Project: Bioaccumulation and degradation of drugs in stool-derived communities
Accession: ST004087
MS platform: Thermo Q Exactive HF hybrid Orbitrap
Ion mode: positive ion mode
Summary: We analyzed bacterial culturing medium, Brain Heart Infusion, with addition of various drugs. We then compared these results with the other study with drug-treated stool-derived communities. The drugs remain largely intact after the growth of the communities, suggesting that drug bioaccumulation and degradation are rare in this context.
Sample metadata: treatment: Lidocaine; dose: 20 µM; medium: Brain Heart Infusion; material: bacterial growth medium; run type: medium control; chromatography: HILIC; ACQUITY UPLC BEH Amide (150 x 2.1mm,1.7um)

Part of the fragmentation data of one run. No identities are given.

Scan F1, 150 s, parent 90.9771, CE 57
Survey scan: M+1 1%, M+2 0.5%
ABUNDANT (50-100%): 53.9659 / 56.7223 / 63.7298 / 65.1963 / 68.7626 / 74.7247 / 80.9448

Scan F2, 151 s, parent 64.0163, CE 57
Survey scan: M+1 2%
ABUNDANT (50-100%): 50.2161 / 50.3739 / 51.4089 / 52.2215 / 54.5872 / 56.0927 / 56.0982 / 56.9953 / 57.3255 / 58.4872 / 58.7558 / 61.0333 / 61.1033 / 61.7284

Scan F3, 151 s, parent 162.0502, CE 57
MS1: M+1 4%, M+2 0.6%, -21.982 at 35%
ABUNDANT (50-100%): 162.0502
LOW ABUNDANCE (0-15%): 85.9825

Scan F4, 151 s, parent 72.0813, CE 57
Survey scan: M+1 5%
ABUNDANT (50-100%): 55.0548 / 72.0813
LESS ABUNDANT (15-50%): 57.0579
LOW ABUNDANCE (0-15%): 53.0392 / 56.0501

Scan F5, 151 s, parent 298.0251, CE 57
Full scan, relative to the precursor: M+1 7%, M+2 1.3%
ABUNDANT (50-100%): 162.0502

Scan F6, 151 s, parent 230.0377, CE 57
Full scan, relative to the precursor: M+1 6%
ABUNDANT (50-100%): 162.0502

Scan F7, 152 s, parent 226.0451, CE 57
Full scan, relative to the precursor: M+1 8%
ABUNDANT (50-100%): 226.0453
LOW ABUNDANCE (0-15%): 90.9771 / 117.9878

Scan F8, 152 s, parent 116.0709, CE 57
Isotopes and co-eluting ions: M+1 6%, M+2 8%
ABUNDANT (50-100%): 70.0657
LOW ABUNDANCE (0-15%): 116.0710

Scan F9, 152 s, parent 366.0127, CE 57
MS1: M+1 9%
ABUNDANT (50-100%): 162.0503
LOW ABUNDANCE (0-15%): 230.0361 / 298.0255

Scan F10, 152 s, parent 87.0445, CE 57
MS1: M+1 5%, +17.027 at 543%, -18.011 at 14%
ABUNDANT (50-100%): 87.0445
LOW ABUNDANCE (0-15%): 69.0340 / 69.0534 / 70.0374 / 70.0737

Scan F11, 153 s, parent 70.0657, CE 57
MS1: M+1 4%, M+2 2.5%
ABUNDANT (50-100%): 70.0657
LOW ABUNDANCE (0-15%): 68.0501

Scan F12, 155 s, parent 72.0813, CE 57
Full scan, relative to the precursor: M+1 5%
ABUNDANT (50-100%): 55.0548 / 72.0813
LESS ABUNDANT (15-50%): 57.0579
LOW ABUNDANCE (0-15%): 53.0392 / 56.0501

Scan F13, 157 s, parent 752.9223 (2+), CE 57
ABUNDANT (50-100%): 215.1391 / 852.4824
LESS ABUNDANT (15-50%): 226.1187 / 453.2457 / 635.3508 / 653.3613
LOW ABUNDANCE (0-15%): 115.0868 / 183.1493 / 211.1442 / 340.1619 / 636.3372 / 638.3499 / 853.4845 / 1290.7048

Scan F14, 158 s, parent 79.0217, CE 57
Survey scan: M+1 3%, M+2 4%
ABUNDANT (50-100%): 63.9983 / 79.0217
LESS ABUNDANT (15-50%): 61.0112
LOW ABUNDANCE (0-15%): 62.0191 / 62.9905

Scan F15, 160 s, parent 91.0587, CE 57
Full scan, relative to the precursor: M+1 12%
ABUNDANT (50-100%): 91.0593
LESS ABUNDANT (15-50%): 74.1038
LOW ABUNDANCE (0-15%): 60.0697

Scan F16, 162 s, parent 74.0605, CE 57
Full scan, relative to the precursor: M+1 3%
ABUNDANT (50-100%): 56.0501 / 74.0606
LESS ABUNDANT (15-50%): 57.0341

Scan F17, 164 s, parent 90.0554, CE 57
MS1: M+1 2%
ABUNDANT (50-100%): 90.0552

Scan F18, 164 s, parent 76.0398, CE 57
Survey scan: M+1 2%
ABUNDANT (50-100%): 76.0398
LOW ABUNDANCE (0-15%): 62.8334 / 66.7786

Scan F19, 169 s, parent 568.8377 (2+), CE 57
ABUNDANT (50-100%): 230.1136
LESS ABUNDANT (15-50%): 84.0449 / 84.0812 / 226.1187 / 907.5611
LOW ABUNDANCE (0-15%): 86.0969 / 115.0869 / 129.1025 / 133.0607 / 198.1238 / 213.0871 / 680.3975 / 808.4941 / 908.5645

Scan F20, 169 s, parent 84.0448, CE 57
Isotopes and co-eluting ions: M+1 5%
ABUNDANT (50-100%): 56.0501 / 84.0449

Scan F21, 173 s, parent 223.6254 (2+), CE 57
ABUNDANT (50-100%): 56.0501 / 70.0657 / 84.0812
LESS ABUNDANT (15-50%): 61.0112 / 74.0606 / 104.0531 / 129.1025 / 147.1129 / 199.6235 / 244.1655
LOW ABUNDANCE (0-15%): 130.0688 / 130.0861 / 175.0901 / 315.2026

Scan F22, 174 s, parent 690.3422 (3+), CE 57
ABUNDANT (50-100%): 428.2141 / 747.8706 / 821.4058 / 821.9066
LESS ABUNDANT (15-50%): 226.1190 / 235.1190 / 269.1068 / 323.1711 / 331.1617 / 397.1657 / 682.3514 / 748.3715 / 822.4056 / 969.4695

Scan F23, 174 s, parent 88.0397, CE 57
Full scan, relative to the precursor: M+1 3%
ABUNDANT (50-100%): 88.0397
LOW ABUNDANCE (0-15%): 70.0291

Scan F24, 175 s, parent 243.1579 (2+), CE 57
ABUNDANT (50-100%): 70.0657 / 86.0969
LESS ABUNDANT (15-50%): 69.0704 / 84.0813
LOW ABUNDANCE (0-15%): 56.0501 / 83.0609 / 84.0448 / 129.1026 / 130.0864 / 131.1181 / 147.1129 / 181.0972 / 354.2138 / 355.1976

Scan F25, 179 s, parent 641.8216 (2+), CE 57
ABUNDANT (50-100%): 110.0716 / 314.1709 / 641.8216 / 969.4721
LESS ABUNDANT (15-50%): 217.1186 / 235.1188 / 269.1068 / 397.1655 / 970.4756
LOW ABUNDANCE (0-15%): 93.0451 / 166.0613 / 485.2400 / 533.7667 / 759.3359

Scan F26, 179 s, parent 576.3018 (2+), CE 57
ABUNDANT (50-100%): 110.0715 / 314.1709 / 576.3014
LESS ABUNDANT (15-50%): 83.0608 / 84.0448 / 155.0928 / 217.1185 / 235.1188 / 266.1247 / 838.4317
LOW ABUNDANCE (0-15%): 93.0451 / 249.0982 / 419.7197 / 468.2465

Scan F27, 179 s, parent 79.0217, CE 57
ABUNDANT (50-100%): 63.9983 / 79.0217
LESS ABUNDANT (15-50%): 61.0112
LOW ABUNDANCE (0-15%): 62.0190 / 62.9904

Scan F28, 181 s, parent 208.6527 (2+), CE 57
ABUNDANT (50-100%): 70.0657 / 84.0813
LESS ABUNDANT (15-50%): 86.0969
LOW ABUNDANCE (0-15%): 56.0501 / 60.0562 / 67.0548 / 112.0872 / 129.1026 / 157.1086 / 175.1187 / 200.1395 / 208.6523 / 288.2030 / 303.2143

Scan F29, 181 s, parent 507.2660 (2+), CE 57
ABUNDANT (50-100%): 110.0715 / 507.2659
LESS ABUNDANT (15-50%): 84.0812
LOW ABUNDANCE (0-15%): 83.0608 / 84.0450 / 93.0451 / 129.1024 / 130.0865 / 147.1127 / 244.1656 / 266.1610 / 748.3713 / 770.3671 / 876.4608

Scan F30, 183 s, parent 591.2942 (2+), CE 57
ABUNDANT (50-100%): 591.2936
LESS ABUNDANT (15-50%): 84.0812 / 110.0716 / 332.1455 / 850.4418
LOW ABUNDANCE (0-15%): 83.0609 / 84.0449 / 86.0969 / 93.0452 / 95.0608 / 129.1024 / 178.1340 / 223.1554 / 251.1503

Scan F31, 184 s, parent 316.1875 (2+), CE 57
ABUNDANT (50-100%): 110.0716
LESS ABUNDANT (15-50%): 70.0657 / 83.0609 / 84.0813 / 93.0452 / 156.0770 / 316.1883
LOW ABUNDANCE (0-15%): 56.0501 / 81.0454 / 82.0530 / 86.0968 / 129.1025 / 458.2865 / 494.3080

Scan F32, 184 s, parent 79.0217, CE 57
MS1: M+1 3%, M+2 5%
ABUNDANT (50-100%): 63.9983 / 79.0217
LESS ABUNDANT (15-50%): 61.0113
LOW ABUNDANCE (0-15%): 62.0191 / 62.9905

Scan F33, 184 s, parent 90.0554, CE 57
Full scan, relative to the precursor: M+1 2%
ABUNDANT (50-100%): 72.0813 / 90.0555

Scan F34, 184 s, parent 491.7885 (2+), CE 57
ABUNDANT (50-100%): 491.7885
LESS ABUNDANT (15-50%): 84.0813 / 100.0761 / 110.0717
LOW ABUNDANCE (0-15%): 70.0657 / 83.0609 / 85.0526 / 86.0969 / 95.0607 / 129.1024 / 176.1187 / 197.1287 / 425.7619 / 483.2754

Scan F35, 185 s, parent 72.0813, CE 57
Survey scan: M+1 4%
ABUNDANT (50-100%): 55.0548 / 72.0813
LESS ABUNDANT (15-50%): 57.0579
LOW ABUNDANCE (0-15%): 53.0392 / 56.0501

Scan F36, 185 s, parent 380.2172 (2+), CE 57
ABUNDANT (50-100%): 110.0717
LESS ABUNDANT (15-50%): 70.0657 / 83.0608 / 84.0813 / 93.0453 / 380.2171
LOW ABUNDANCE (0-15%): 56.0501 / 84.0449 / 129.1022 / 130.0497 / 147.0766 / 156.0770 / 231.1243 / 622.3661

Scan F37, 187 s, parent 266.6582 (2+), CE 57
ABUNDANT (50-100%): 84.0813
LESS ABUNDANT (15-50%): 84.0450 / 258.1452
LOW ABUNDANCE (0-15%): 56.0501 / 70.0658 / 83.0607 / 85.0845 / 110.0715 / 129.1024 / 130.0866 / 258.6443 / 266.6581 / 386.2028 / 387.1874

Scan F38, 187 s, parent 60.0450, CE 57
ABUNDANT (50-100%): 60.0450
LOW ABUNDANCE (0-15%): 54.4237

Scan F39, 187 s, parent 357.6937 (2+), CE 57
ABUNDANT (50-100%): 70.0657 / 110.0716
LESS ABUNDANT (15-50%): 83.0611 / 84.0813 / 116.0709 / 286.1634 / 300.1615 / 309.1680 / 357.6931
LOW ABUNDANCE (0-15%): 68.0501 / 93.0452 / 211.1195 / 228.1465 / 235.1189

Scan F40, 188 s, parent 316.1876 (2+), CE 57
ABUNDANT (50-100%): 110.0716
LESS ABUNDANT (15-50%): 70.0657 / 83.0608 / 84.0813 / 93.0454 / 156.0769 / 316.1869
LOW ABUNDANCE (0-15%): 56.0502 / 95.0610 / 129.1026 / 235.1211 / 339.2393 / 458.2906 / 494.3103

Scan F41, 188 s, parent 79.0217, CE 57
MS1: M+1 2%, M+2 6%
ABUNDANT (50-100%): 63.9983 / 79.0217
LESS ABUNDANT (15-50%): 61.0112
LOW ABUNDANCE (0-15%): 62.0191 / 62.9905

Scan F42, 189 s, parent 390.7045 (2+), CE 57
ABUNDANT (50-100%): 70.0657 / 110.0716 / 390.7036
LESS ABUNDANT (15-50%): 83.0609 / 84.0813 / 156.0765 / 235.1190 / 253.1286 / 528.2810
LOW ABUNDANCE (0-15%): 93.0450 / 95.0607 / 112.0871 / 129.1023 / 207.1236

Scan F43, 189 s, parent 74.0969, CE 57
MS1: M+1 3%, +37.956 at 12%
ABUNDANT (50-100%): 74.0970
LESS ABUNDANT (15-50%): 56.0500
LOW ABUNDANCE (0-15%): 57.0342 / 57.0705

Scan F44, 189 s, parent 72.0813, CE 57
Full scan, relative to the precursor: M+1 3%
ABUNDANT (50-100%): 55.0548 / 72.0813
LESS ABUNDANT (15-50%): 57.0579
LOW ABUNDANCE (0-15%): 53.0393 / 56.0501

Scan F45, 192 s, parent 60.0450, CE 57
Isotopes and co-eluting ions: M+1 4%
ABUNDANT (50-100%): 60.0450
LOW ABUNDANCE (0-15%): 50.4469

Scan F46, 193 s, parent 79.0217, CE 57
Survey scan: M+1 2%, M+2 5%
ABUNDANT (50-100%): 63.9983 / 79.0217
LESS ABUNDANT (15-50%): 61.0112
LOW ABUNDANCE (0-15%): 62.0190 / 62.9905

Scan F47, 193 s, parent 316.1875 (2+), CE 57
ABUNDANT (50-100%): 110.0716
LESS ABUNDANT (15-50%): 70.0657 / 83.0612 / 84.0813 / 156.0771 / 316.1869
LOW ABUNDANCE (0-15%): 56.0500 / 56.4321 / 93.0450 / 112.2572 / 129.1025 / 210.7001 / 483.6763 / 494.3065

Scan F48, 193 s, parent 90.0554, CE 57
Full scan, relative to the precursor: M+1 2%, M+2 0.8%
ABUNDANT (50-100%): 72.0814 / 90.0555
LESS ABUNDANT (15-50%): 62.0702

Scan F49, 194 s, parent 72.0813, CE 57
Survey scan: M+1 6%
ABUNDANT (50-100%): 55.0548 / 72.0813
LESS ABUNDANT (15-50%): 57.0579
LOW ABUNDANCE (0-15%): 53.0391 / 56.0500

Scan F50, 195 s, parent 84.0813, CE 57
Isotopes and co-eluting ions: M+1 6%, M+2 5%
ABUNDANT (50-100%): 84.0813
LESS ABUNDANT (15-50%): 56.0501
LOW ABUNDANCE (0-15%): 55.0548 / 57.0705 / 67.0549

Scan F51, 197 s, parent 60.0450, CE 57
ABUNDANT (50-100%): 60.0450
LOW ABUNDANCE (0-15%): 56.6941

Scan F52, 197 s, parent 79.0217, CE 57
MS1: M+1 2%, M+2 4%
ABUNDANT (50-100%): 63.9983 / 79.0217
LESS ABUNDANT (15-50%): 61.0113
LOW ABUNDANCE (0-15%): 62.0191 / 62.9905

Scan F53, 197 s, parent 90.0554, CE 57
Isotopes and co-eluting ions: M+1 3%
ABUNDANT (50-100%): 72.0815 / 90.0555
LESS ABUNDANT (15-50%): 50.6878 / 70.7069 / 76.5807

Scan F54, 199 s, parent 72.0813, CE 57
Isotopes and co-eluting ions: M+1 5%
ABUNDANT (50-100%): 55.0548 / 72.0813
LESS ABUNDANT (15-50%): 57.0579
LOW ABUNDANCE (0-15%): 53.0392 / 56.0501

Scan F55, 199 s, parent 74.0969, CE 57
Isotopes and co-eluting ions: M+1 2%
ABUNDANT (50-100%): 74.0969
LESS ABUNDANT (15-50%): 56.0501
LOW ABUNDANCE (0-15%): 50.9946 / 55.3718 / 57.0342 / 57.0704 / 58.4457

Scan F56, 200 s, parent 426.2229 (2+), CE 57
ABUNDANT (50-100%): 70.0656 / 110.0714 / 426.2214
LESS ABUNDANT (15-50%): 83.0608 / 156.0771 / 211.1205 / 235.1185 / 253.1296
LOW ABUNDANCE (0-15%): 86.8384 / 108.0342 / 364.5939 / 483.4128 / 591.1751 / 599.3165

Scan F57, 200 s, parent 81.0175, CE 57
ABUNDANT (50-100%): 65.9941 / 81.0175
LESS ABUNDANT (15-50%): 63.0070
LOW ABUNDANCE (0-15%): 64.0149 / 64.9863

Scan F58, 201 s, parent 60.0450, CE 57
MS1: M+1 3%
ABUNDANT (50-100%): 60.0450
LOW ABUNDANCE (0-15%): 56.3405

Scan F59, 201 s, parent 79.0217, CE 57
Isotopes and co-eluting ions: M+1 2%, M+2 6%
ABUNDANT (50-100%): 63.9983 / 79.0217
LESS ABUNDANT (15-50%): 61.0113
LOW ABUNDANCE (0-15%): 62.0191 / 62.9905

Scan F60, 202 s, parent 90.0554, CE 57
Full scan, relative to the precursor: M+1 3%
ABUNDANT (50-100%): 72.0814 / 90.0554
LESS ABUNDANT (15-50%): 58.5827 / 68.7661

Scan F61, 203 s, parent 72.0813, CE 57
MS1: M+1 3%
ABUNDANT (50-100%): 55.0549 / 72.0814
LESS ABUNDANT (15-50%): 57.0579
LOW ABUNDANCE (0-15%): 53.0391 / 56.0502

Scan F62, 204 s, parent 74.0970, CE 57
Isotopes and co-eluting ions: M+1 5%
ABUNDANT (50-100%): 74.0970
LESS ABUNDANT (15-50%): 56.0501
LOW ABUNDANCE (0-15%): 56.0472 / 57.0341 / 57.0705 / 65.5418

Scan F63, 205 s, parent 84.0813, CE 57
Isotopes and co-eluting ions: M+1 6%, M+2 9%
ABUNDANT (50-100%): 84.0813
LESS ABUNDANT (15-50%): 56.0501
LOW ABUNDANCE (0-15%): 51.0819 / 55.0548 / 67.0548

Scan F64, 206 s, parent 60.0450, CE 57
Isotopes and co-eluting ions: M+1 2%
ABUNDANT (50-100%): 60.0450
LOW ABUNDANCE (0-15%): 55.5981

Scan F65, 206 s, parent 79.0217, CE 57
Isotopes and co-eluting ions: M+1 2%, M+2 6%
ABUNDANT (50-100%): 63.9983 / 79.0217
LESS ABUNDANT (15-50%): 61.0112
LOW ABUNDANCE (0-15%): 62.0191 / 62.9904

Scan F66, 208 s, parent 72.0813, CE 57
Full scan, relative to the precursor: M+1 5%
ABUNDANT (50-100%): 55.0548 / 57.0579 / 72.0813
LOW ABUNDANCE (0-15%): 53.0392 / 56.0501

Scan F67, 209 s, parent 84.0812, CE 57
ABUNDANT (50-100%): 84.0813
LESS ABUNDANT (15-50%): 56.0501
LOW ABUNDANCE (0-15%): 55.0549 / 67.0547 / 69.0578

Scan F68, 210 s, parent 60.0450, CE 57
ABUNDANT (50-100%): 60.0450
LOW ABUNDANCE (0-15%): 53.3570

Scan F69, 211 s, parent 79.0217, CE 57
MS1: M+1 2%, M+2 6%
ABUNDANT (50-100%): 63.9983 / 79.0217
LESS ABUNDANT (15-50%): 61.0113
LOW ABUNDANCE (0-15%): 62.0191 / 62.9905

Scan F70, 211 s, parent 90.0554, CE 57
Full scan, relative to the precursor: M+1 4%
ABUNDANT (50-100%): 72.0813 / 90.0552
LESS ABUNDANT (15-50%): 83.9950

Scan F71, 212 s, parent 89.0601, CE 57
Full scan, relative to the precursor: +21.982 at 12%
ABUNDANT (50-100%): 65.7852 / 70.0389 / 72.0448

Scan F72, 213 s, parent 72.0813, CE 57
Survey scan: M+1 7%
ABUNDANT (50-100%): 55.0549 / 72.0813
LESS ABUNDANT (15-50%): 57.0579
LOW ABUNDANCE (0-15%): 53.0391 / 56.0501

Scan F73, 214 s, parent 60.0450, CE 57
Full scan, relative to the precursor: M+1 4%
ABUNDANT (50-100%): 60.0450
LOW ABUNDANCE (0-15%): 60.0814

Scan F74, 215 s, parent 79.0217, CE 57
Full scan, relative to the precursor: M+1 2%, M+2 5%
ABUNDANT (50-100%): 63.9983 / 79.0217
LESS ABUNDANT (15-50%): 61.0113
LOW ABUNDANCE (0-15%): 62.0191 / 62.9905

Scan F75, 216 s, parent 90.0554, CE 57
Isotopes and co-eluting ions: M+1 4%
ABUNDANT (50-100%): 72.0816 / 90.0556
LESS ABUNDANT (15-50%): 69.3622 / 70.2089 / 82.2583

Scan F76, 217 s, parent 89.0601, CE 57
ABUNDANT (50-100%): 69.1134 / 72.0451 / 75.9929 / 84.5968

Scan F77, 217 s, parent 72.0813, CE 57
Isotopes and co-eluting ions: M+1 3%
ABUNDANT (50-100%): 55.0548 / 72.0813
LESS ABUNDANT (15-50%): 57.0579
LOW ABUNDANCE (0-15%): 53.0392 / 56.0501

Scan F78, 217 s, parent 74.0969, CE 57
ABUNDANT (50-100%): 74.0969
LESS ABUNDANT (15-50%): 56.0501
LOW ABUNDANCE (0-15%): 57.0341 / 57.0705 / 64.2181

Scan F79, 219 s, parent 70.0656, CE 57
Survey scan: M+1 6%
ABUNDANT (50-100%): 70.0657
LOW ABUNDANCE (0-15%): 51.5740 / 56.5235

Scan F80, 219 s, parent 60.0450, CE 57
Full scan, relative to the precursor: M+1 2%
ABUNDANT (50-100%): 60.0450
LOW ABUNDANCE (0-15%): 60.0814

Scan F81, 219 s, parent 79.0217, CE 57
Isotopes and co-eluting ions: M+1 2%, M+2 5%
ABUNDANT (50-100%): 63.9983 / 79.0217
LESS ABUNDANT (15-50%): 61.0113
LOW ABUNDANCE (0-15%): 62.0191 / 62.9905

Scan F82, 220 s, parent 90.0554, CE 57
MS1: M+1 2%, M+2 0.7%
ABUNDANT (50-100%): 90.0552
LESS ABUNDANT (15-50%): 56.8878 / 60.7506 / 72.0813 / 77.0408

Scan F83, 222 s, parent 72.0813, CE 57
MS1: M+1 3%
ABUNDANT (50-100%): 55.0549 / 72.0814
LESS ABUNDANT (15-50%): 57.0579
LOW ABUNDANCE (0-15%): 53.0392 / 56.0501

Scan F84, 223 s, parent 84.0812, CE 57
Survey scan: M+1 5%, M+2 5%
ABUNDANT (50-100%): 84.0813
LESS ABUNDANT (15-50%): 56.0501
LOW ABUNDANCE (0-15%): 50.4391 / 58.6730

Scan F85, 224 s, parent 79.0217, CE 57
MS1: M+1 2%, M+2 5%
ABUNDANT (50-100%): 63.9983 / 79.0217
LESS ABUNDANT (15-50%): 61.0113
LOW ABUNDANCE (0-15%): 62.0190 / 62.9905

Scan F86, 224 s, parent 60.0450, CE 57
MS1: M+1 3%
ABUNDANT (50-100%): 60.0450
LOW ABUNDANCE (0-15%): 60.0812

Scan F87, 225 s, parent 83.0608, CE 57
ABUNDANT (50-100%): 83.0610
LESS ABUNDANT (15-50%): 69.0734 / 71.0018 / 74.0127

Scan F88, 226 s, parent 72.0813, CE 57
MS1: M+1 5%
ABUNDANT (50-100%): 55.0548 / 72.0813
LESS ABUNDANT (15-50%): 57.0579
LOW ABUNDANCE (0-15%): 53.0392 / 56.0501

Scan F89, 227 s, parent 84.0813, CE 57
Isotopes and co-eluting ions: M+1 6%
ABUNDANT (50-100%): 84.0813
LESS ABUNDANT (15-50%): 56.0502
LOW ABUNDANCE (0-15%): 50.0328

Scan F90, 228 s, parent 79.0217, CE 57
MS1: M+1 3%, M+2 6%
ABUNDANT (50-100%): 63.9983 / 79.0218
LESS ABUNDANT (15-50%): 61.0111
LOW ABUNDANCE (0-15%): 52.0323 / 53.5201 / 65.0599 / 67.0012
